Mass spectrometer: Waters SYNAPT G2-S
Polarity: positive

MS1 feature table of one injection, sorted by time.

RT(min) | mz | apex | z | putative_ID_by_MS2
0.99 | 201.956 | 9.3e3 | 1 |
0.99 | 220.119 | 7.7e3 | - |
0.99 | 110.061 | 7.1e3 | - |
0.99 | 149.046 | 6.2e3 | - |
0.99 | 153.041 | 5.6e3 | - |
1.05 | 160.109 | 3.2e4 | - |
1.05 | 146.082 | 2.2e4 | - |
1.05 | 325.053 | 1.1e4 | 1 |
1.05 | 235.119 | 1.1e4 | - |
1.05 | 262.129 | 1.0e4 | - |
1.05 | 367.064 | 6.5e3 | - |
1.05 | 136.076 | 6.4e3 | - |
1.05 | 353.084 | 5.6e3 | - |
1.05 | 127.040 | 5.6e3 | - |
1.05 | 182.081 | 5.3e3 | - |
1.05 | 180.102 | 5.1e3 | - |
1.05 | 240.109 | 4.9e3 | - |
1.05 | 184.059 | 4.9e3 | - |
1.05 | 165.055 | 4.3e3 | - |
1.10 | 247.129 | 2.0e4 | 1 |
1.10 | 122.097 | 1.7e4 | - |
1.10 | 344.059 | 1.1e4 | 1 |
1.10 | 118.087 | 9.4e3 | - |
1.10 | 204.135 | 7.6e3 | - |
1.10 | 262.038 | 6.4e3 | - |
1.10 | 216.033 | 6.4e3 | - |
1.10 | 116.108 | 4.4e3 | - |
1.18 | 231.084 | 1.8e4 | 1 |
1.18 | 357.104 | 5.7e3 | 1 |
1.18 | 112.051 | 4.7e3 | - |
1.24 | 241.155 | 2.9e4 | 1 |
1.24 | 129.055 | 1.0e4 | - |
1.24 | 171.088 | 8.9e3 | - |
1.24 | 169.097 | 8.0e3 | - |
1.24 | 245.161 | 6.8e3 | - |
1.24 | 379.086 | 6.6e3 | 1 |
1.24 | 288.123 | 6.1e3 | - |
1.32 | 174.124 | 7.3e4 | 1 |
1.32 | 144.066 | 1.3e4 | - |
1.32 | 326.087 | 1.1e4 | - |
1.32 | 125.024 | 6.5e3 | - |
1.38 | 120.082 | 4.0e4 | 1 | C8H10N+
1.38 | 276.144 | 2.5e4 | - |
1.38 | 136.040 | 1.6e4 | - |
1.38 | 256.118 | 5.6e3 | - |
1.38 | 103.055 | 4.4e3 | - |
1.46 | 229.155 | 2.2e5 | 1 |
1.46 | 153.067 | 7.8e4 | 1 |
1.46 | 154.050 | 2.0e4 | - |
1.46 | 343.064 | 1.5e4 | - |
1.46 | 173.079 | 1.1e4 | - |
1.46 | 218.139 | 9.2e3 | - |
1.46 | 311.074 | 7.7e3 | - |
1.46 | 251.137 | 5.3e3 | - |
1.46 | 261.098 | 5.2e3 | - |
1.52 | 182.068 | 2.5e4 | - |
1.52 | 260.149 | 2.4e4 | 1 |
1.52 | 203.082 | 1.8e4 | 1 |
1.52 | 407.115 | 1.6e4 | - |
1.52 | 239.101 | 1.3e4 | - |
1.52 | 221.092 | 1.1e4 | - |
1.52 | 175.087 | 9.5e3 | - |
1.52 | 166.050 | 9.4e3 | - |
1.52 | 184.060 | 6.8e3 | - |
1.52 | 157.077 | 4.2e3 | - |
1.58 | 257.113 | 2.1e4 | 1 | C11H17N2O5+
1.58 | 136.063 | 1.1e4 | - |
1.58 | 252.073 | 7.7e3 | - |
1.58 | 286.128 | 6.6e3 | - |
1.58 | 232.064 | 5.0e3 | - |
1.66 | 290.160 | 8.5e4 | 1 |
1.66 | 262.165 | 4.4e4 | - |
1.66 | 124.051 | 2.1e4 | - |
1.66 | 249.085 | 1.8e4 | 1 |
1.66 | 227.103 | 1.5e4 | - |
1.66 | 150.092 | 1.2e4 | - |
1.71 | 167.057 | 2.3e5 | 1 |
1.71 | 367.150 | 5.2e4 | 1 |
1.71 | 303.095 | 3.8e4 | - |
1.71 | 124.040 | 3.1e4 | - |
1.71 | 275.110 | 2.5e4 | - |
1.71 | 231.084 | 2.0e4 | - |
1.71 | 152.033 | 1.7e4 | - |
1.71 | 171.064 | 1.4e4 | - |
1.71 | 223.106 | 1.3e4 | - |
1.71 | 245.063 | 1.2e4 | - |
1.71 | 171.088 | 1.0e4 | - |
1.71 | 381.079 | 6.3e3 | - |
1.71 | 253.069 | 6.2e3 | - |
1.71 | 283.139 | 5.6e3 | - |
1.71 | 209.092 | 4.7e3 | - |
1.71 | 153.041 | 4.7e3 | - |
1.80 | 327.069 | 2.6e5 | 1 |
1.80 | 120.082 | 2.2e5 | - |
1.80 | 302.160 | 1.4e5 | - |
1.80 | 121.029 | 6.7e4 | - |
1.80 | 129.055 | 6.0e4 | - |
1.80 | 166.087 | 3.7e4 | 1 |
1.80 | 256.118 | 2.2e4 | - |
1.80 | 184.097 | 1.9e4 | - |
1.80 | 218.043 | 1.8e4 | - |
1.80 | 181.097 | 1.8e4 | - |
1.80 | 274.165 | 1.2e4 | - |
1.80 | 163.087 | 9.0e3 | - |
1.80 | 165.066 | 8.4e3 | - |
1.80 | 110.036 | 7.3e3 | - |
1.80 | 138.092 | 7.0e3 | - |
1.80 | 127.040 | 6.6e3 | - |
1.80 | 217.105 | 6.5e3 | - |
1.80 | 269.150 | 5.7e3 | - |
1.80 | 192.103 | 5.7e3 | - |
1.80 | 153.055 | 5.6e3 | - |
1.80 | 353.084 | 5.1e3 | - |
1.80 | 169.098 | 4.8e3 | - |
1.80 | 126.056 | 4.6e3 | - |
1.80 | 224.091 | 4.3e3 | - |
1.86 | 181.072 | 4.2e5 | - |
1.86 | 247.129 | 1.7e5 | 1 |
1.86 | 201.124 | 8.0e4 | - |
1.86 | 132.045 | 4.9e4 | - |
1.86 | 346.222 | 2.4e4 | - |
1.86 | 279.134 | 1.7e4 | - |
1.86 | 269.111 | 1.4e4 | - |
1.86 | 229.119 | 1.3e4 | - |
1.86 | 367.063 | 1.3e4 | - |
1.86 | 255.084 | 9.6e3 | - |
1.86 | 122.025 | 8.3e3 | - |
1.86 | 196.097 | 7.9e3 | - |
1.86 | 222.075 | 7.7e3 | - |
1.86 | 183.077 | 7.6e3 | - |
1.86 | 369.081 | 7.5e3 | - |
1.86 | 116.071 | 6.4e3 | - |
1.86 | 148.113 | 6.3e3 | - |
1.86 | 208.097 | 5.9e3 | - |
1.86 | 213.074 | 4.5e3 | - |
1.86 | 240.123 | 4.3e3 | - |
1.94 | 207.111 | 3.1e5 | - |
1.94 | 151.039 | 1.6e5 | - |
1.94 | 197.067 | 5.2e4 | - |
1.94 | 143.071 | 3.9e4 | - |
1.94 | 399.125 | 3.3e4 | 1 |
1.94 | 132.103 | 2.8e4 | - |
1.94 | 206.045 | 2.5e4 | - |
1.94 | 255.134 | 1.8e4 | - |
1.94 | 123.045 | 1.5e4 | - |
1.94 | 213.124 | 1.4e4 | - |
1.94 | 197.092 | 1.4e4 | - |
1.94 | 209.129 | 1.3e4 | - |
1.94 | 277.116 | 1.1e4 | - |
1.94 | 167.069 | 9.9e3 | - |
1.94 | 314.159 | 9.9e3 | - |
1.94 | 205.097 | 9.4e3 | - |
1.94 | 195.113 | 8.6e3 | - |
1.94 | 183.113 | 7.4e3 | - |
1.94 | 178.050 | 6.9e3 | - |
1.94 | 283.128 | 6.6e3 | - |
1.94 | 245.099 | 6.0e3 | - |
1.94 | 243.084 | 6.0e3 | - |
1.94 | 164.071 | 5.5e3 | - |
1.94 | 154.087 | 5.3e3 | - |
1.94 | 156.078 | 5.3e3 | - |
1.94 | 125.060 | 5.2e3 | - |
1.94 | 198.113 | 5.1e3 | - |
1.94 | 224.128 | 4.8e3 | - |
1.94 | 237.124 | 4.7e3 | - |
1.94 | 367.099 | 4.6e3 | - |
1.94 | 215.089 | 4.3e3 | - |
1.94 | 152.108 | 4.2e3 | - |
2.00 | 333.115 | 1.5e5 | - |
2.00 | 211.058 | 1.1e5 | - |
2.00 | 316.175 | 1.0e5 | - |
2.00 | 385.146 | 6.6e4 | 1 |
2.00 | 188.071 | 5.4e4 | - |
2.00 | 146.061 | 2.6e4 | - |
2.00 | 235.108 | 2.4e4 | - |
2.00 | 190.086 | 1.6e4 | - |
2.00 | 144.081 | 1.3e4 | - |
2.00 | 118.066 | 9.9e3 | - |
2.00 | 286.140 | 9.1e3 | - |
2.00 | 176.071 | 9.0e3 | - |
2.00 | 313.139 | 7.9e3 | - |
2.00 | 134.061 | 6.9e3 | - |
2.00 | 136.040 | 6.6e3 | - |
2.00 | 267.133 | 6.2e3 | - |
2.00 | 223.059 | 6.2e3 | - |
2.00 | 283.078 | 6.0e3 | - |
2.00 | 387.161 | 5.5e3 | - |
2.00 | 326.159 | 5.3e3 | - |
2.00 | 238.107 | 5.1e3 | - |
2.00 | 227.139 | 4.9e3 | - |
2.00 | 236.092 | 4.6e3 | - |
2.00 | 251.102 | 4.4e3 | - |
2.00 | 366.118 | 4.2e3 | - |
2.06 | 317.120 | 7.1e4 | - |
2.06 | 288.180 | 4.5e4 | - |
2.06 | 185.081 | 4.5e4 | - |
2.06 | 162.056 | 3.4e4 | - |
2.06 | 261.123 | 1.7e4 | - |
2.06 | 352.148 | 1.2e4 | - |
2.06 | 210.113 | 7.7e3 | - |
2.06 | 251.139 | 7.4e3 | - |
2.06 | 239.090 | 7.3e3 | - |
2.06 | 441.172 | 6.8e3 | - |
2.06 | 252.085 | 6.3e3 | - |
2.06 | 165.055 | 6.3e3 | - |
2.06 | 425.142 | 6.2e3 | - |
2.06 | 180.102 | 6.2e3 | - |
2.06 | 149.060 | 5.6e3 | - |
2.06 | 227.125 | 4.7e3 | - |
2.06 | 134.097 | 4.7e3 | - |
2.14 | 197.129 | 8.2e4 | - |
2.14 | 383.131 | 4.6e4 | - |
2.14 | 272.093 | 1.8e4 | - |
2.14 | 395.094 | 1.1e4 | - |
2.14 | 439.156 | 1.1e4 | - |
2.14 | 263.139 | 9.9e3 | - |
2.14 | 207.100 | 8.8e3 | - |
2.14 | 427.157 | 8.3e3 | 1 |
2.14 | 407.094 | 8.1e3 | - |
2.14 | 423.127 | 7.8e3 | - |
2.14 | 320.118 | 7.8e3 | - |
2.14 | 379.099 | 7.3e3 | - |
2.14 | 179.070 | 6.0e3 | - |
2.14 | 327.141 | 5.9e3 | - |
2.14 | 195.064 | 5.4e3 | - |
2.14 | 109.066 | 5.0e3 | - |
2.14 | 357.116 | 5.0e3 | - |
2.14 | 181.086 | 4.8e3 | - |
2.14 | 225.074 | 4.6e3 | - |
2.20 | 330.191 | 1.4e5 | - |
2.20 | 401.141 | 2.8e4 | 1 |
2.20 | 381.115 | 2.7e4 | 1 |
2.20 | 266.139 | 1.5e4 | - |
2.20 | 147.045 | 8.2e3 | - |
2.20 | 152.071 | 7.2e3 | - |
2.20 | 225.123 | 7.2e3 | - |
2.20 | 263.102 | 7.0e3 | - |
2.20 | 245.093 | 6.4e3 | - |
2.20 | 409.110 | 6.3e3 | - |
2.20 | 192.066 | 6.0e3 | - |
2.20 | 209.116 | 5.2e3 | - |
2.20 | 235.058 | 4.9e3 | - |
2.20 | 343.137 | 4.4e3 | - |
2.20 | 207.065 | 4.4e3 | - |
2.20 | 276.125 | 4.4e3 | - |
2.28 | 130.051 | 1.1e6 | - |
2.28 | 265.118 | 7.4e5 | - | C13H16N2O4 [M+H]+
2.28 | 248.092 | 2.1e5 | - | C13H14NO4+
2.28 | 136.077 | 1.5e5 | - |
2.28 | 129.067 | 1.4e5 | - |
2.28 | 247.108 | 1.2e5 | - |
2.28 | 147.077 | 7.6e4 | - |
2.28 | 220.097 | 2.7e4 | - |
2.28 | 243.134 | 2.6e4 | - |
2.28 | 340.176 | 1.3e4 | - |
2.28 | 267.122 | 1.2e4 | - |
2.28 | 421.110 | 1.0e4 | - |
2.28 | 202.087 | 5.3e3 | - |
2.28 | 231.112 | 5.1e3 | - |
2.28 | 174.055 | 4.7e3 | - |
2.34 | 118.066 | 4.1e5 | - |
2.34 | 177.055 | 3.6e4 | - |
2.34 | 437.141 | 3.2e4 | 1 |
2.34 | 123.045 | 3.1e4 | - |
2.34 | 425.177 | 1.3e4 | 1 |
2.34 | 180.066 | 1.2e4 | - |
2.34 | 397.110 | 1.1e4 | - |
2.34 | 340.102 | 7.7e3 | - |
2.34 | 224.030 | 5.1e3 | - |
2.34 | 397.147 | 4.6e3 | - |
2.43 | 130.066 | 4.4e4 | - |
2.43 | 423.162 | 1.0e4 | - |
2.43 | 339.105 | 1.0e4 | - |
2.43 | 158.061 | 8.0e3 | - |
2.43 | 229.105 | 7.3e3 | - |
2.43 | 276.085 | 4.8e3 | - |
2.43 | 393.115 | 4.3e3 | - |
2.49 | 302.196 | 8.3e4 | 1 |
2.49 | 283.115 | 4.9e4 | - |
2.49 | 451.120 | 1.5e4 | 1 |
2.49 | 146.061 | 1.2e4 | - |
2.49 | 441.173 | 8.0e3 | - |
2.49 | 254.101 | 7.9e3 | - |
2.49 | 107.050 | 6.2e3 | - |
2.49 | 353.084 | 6.1e3 | - |
2.49 | 350.087 | 6.0e3 | - |
2.49 | 469.204 | 5.1e3 | - |
2.49 | 309.132 | 4.6e3 | - |
2.54 | 411.162 | 6.8e4 | - |
2.54 | 381.117 | 2.5e4 | - |
2.54 | 239.090 | 2.4e4 | - |
2.54 | 367.137 | 1.5e4 | - |
2.54 | 269.136 | 9.5e3 | - |
2.54 | 427.193 | 7.5e3 | - |
2.54 | 205.085 | 5.9e3 | - |
2.54 | 135.118 | 5.7e3 | - |
2.54 | 345.152 | 4.2e3 | - |
2.63 | 369.152 | 1.8e5 | - |
2.63 | 225.110 | 1.1e5 | - |
2.63 | 374.085 | 6.3e4 | - |
2.63 | 130.051 | 4.3e4 | - |
2.63 | 344.207 | 2.9e4 | 1 |
2.63 | 328.212 | 1.8e4 | 1 |
2.63 | 334.092 | 1.4e4 | - |
2.63 | 193.122 | 8.3e3 | - |
2.63 | 411.127 | 8.2e3 | - |
2.63 | 377.085 | 7.6e3 | - |
2.63 | 149.097 | 6.6e3 | - |
2.63 | 373.147 | 5.7e3 | - |
2.63 | 180.103 | 5.6e3 | - |
2.63 | 306.098 | 5.6e3 | - |
2.63 | 107.086 | 4.7e3 | - |
2.63 | 242.081 | 4.7e3 | - |
2.69 | 211.145 | 1.3e5 | - |
2.69 | 241.105 | 3.4e4 | - |
2.69 | 387.126 | 1.7e4 | - |
2.69 | 330.227 | 1.5e4 | - |
2.69 | 439.157 | 5.8e3 | - |
2.69 | 302.101 | 4.7e3 | - |
2.69 | 266.103 | 4.2e3 | - |
2.77 | 451.193 | 6.5e4 | - |
2.77 | 237.074 | 4.0e4 | - |
2.77 | 177.128 | 2.1e4 | - |
2.77 | 429.211 | 1.4e4 | - |
2.77 | 411.201 | 1.3e4 | - |
2.77 | 206.080 | 1.2e4 | - |
2.77 | 251.126 | 8.7e3 | - |
2.77 | 199.022 | 8.5e3 | - |
2.77 | 409.110 | 5.4e3 | - |
2.83 | 232.986 | 7.1e4 | - |
2.83 | 272.186 | 2.1e4 | - |
2.83 | 148.077 | 7.2e3 | - |
2.83 | 151.076 | 6.2e3 | - |
2.83 | 193.086 | 5.0e3 | - |
2.91 | 226.969 | 1.9e4 | - |
2.91 | 397.110 | 1.3e4 | - |
2.91 | 349.090 | 1.1e4 | - |
2.91 | 137.060 | 9.2e3 | - |
2.91 | 471.219 | 7.2e3 | - |
2.97 | 279.132 | 1.5e5 | - |
2.97 | 257.150 | 9.5e4 | - |
2.97 | 403.157 | 4.4e4 | - |
2.97 | 208.095 | 4.2e4 | - |
2.97 | 399.126 | 3.4e4 | - |
2.97 | 223.095 | 1.3e4 | - |
2.97 | 130.051 | 1.1e4 | - |
2.97 | 316.212 | 7.3e3 | - |
2.97 | 221.079 | 7.2e3 | 1 |
2.97 | 265.105 | 6.4e3 | - |
2.97 | 407.094 | 5.8e3 | - |
2.97 | 501.100 | 5.7e3 | - |
2.97 | 227.126 | 5.4e3 | - |
3.03 | 239.089 | 1.8e4 | - |
3.03 | 217.159 | 6.6e3 | - |
3.03 | 367.136 | 6.1e3 | 1 |
3.11 | 291.131 | 7.0e3 | - |
3.11 | 395.134 | 4.8e3 | - |
3.17 | 261.110 | 1.1e5 | - |
3.17 | 330.228 | 7.9e4 | 1 |
3.17 | 272.186 | 6.9e4 | - |
3.17 | 191.071 | 6.9e4 | - |
3.17 | 203.107 | 3.5e4 | - |
3.17 | 157.102 | 2.1e4 | - |
3.17 | 175.112 | 1.0e4 | - |
3.17 | 346.222 | 9.1e3 | 1 |
3.17 | 163.076 | 7.0e3 | - |
3.17 | 365.121 | 6.2e3 | - |
3.25 | 463.157 | 7.2e3 | - |
3.25 | 387.162 | 6.8e3 | - |
3.25 | 130.066 | 5.9e3 | - |
3.25 | 327.105 | 5.7e3 | - |
3.25 | 188.071 | 4.6e3 | - |
3.31 | 427.157 | 2.1e4 | 1 |
3.31 | 483.146 | 1.5e4 | - |
3.31 | 316.154 | 9.0e3 | - |
3.39 | 345.152 | 3.7e4 | - |
3.39 | 423.161 | 7.6e3 | - |
3.39 | 277.105 | 4.2e3 | - |
3.44 | 403.136 | 2.9e4 | 1 |
3.44 | 332.243 | 2.2e4 | - |
3.44 | 245.115 | 1.4e4 | - |
3.44 | 284.186 | 1.3e4 | - |
3.44 | 411.199 | 1.1e4 | - |
3.44 | 316.212 | 7.0e3 | - |
3.44 | 135.045 | 5.3e3 | - |
3.44 | 239.126 | 4.6e3 | - |
3.50 | 462.233 | 9.7e3 | 1 |
3.58 | 349.089 | 4.3e4 | - |
3.58 | 281.147 | 2.0e4 | - |
3.58 | 385.146 | 1.5e4 | - |
3.58 | 302.196 | 1.1e4 | - |
3.58 | 225.110 | 8.2e3 | - |
3.58 | 199.022 | 7.2e3 | - |
3.58 | 151.076 | 5.4e3 | - |
3.64 | 407.167 | 1.9e4 | 1 |
3.64 | 115.055 | 9.6e3 | - |
3.64 | 267.122 | 9.3e3 | - |
3.64 | 471.218 | 7.3e3 | 1 |
3.64 | 231.136 | 6.3e3 | - |
3.64 | 433.110 | 5.3e3 | 1 |
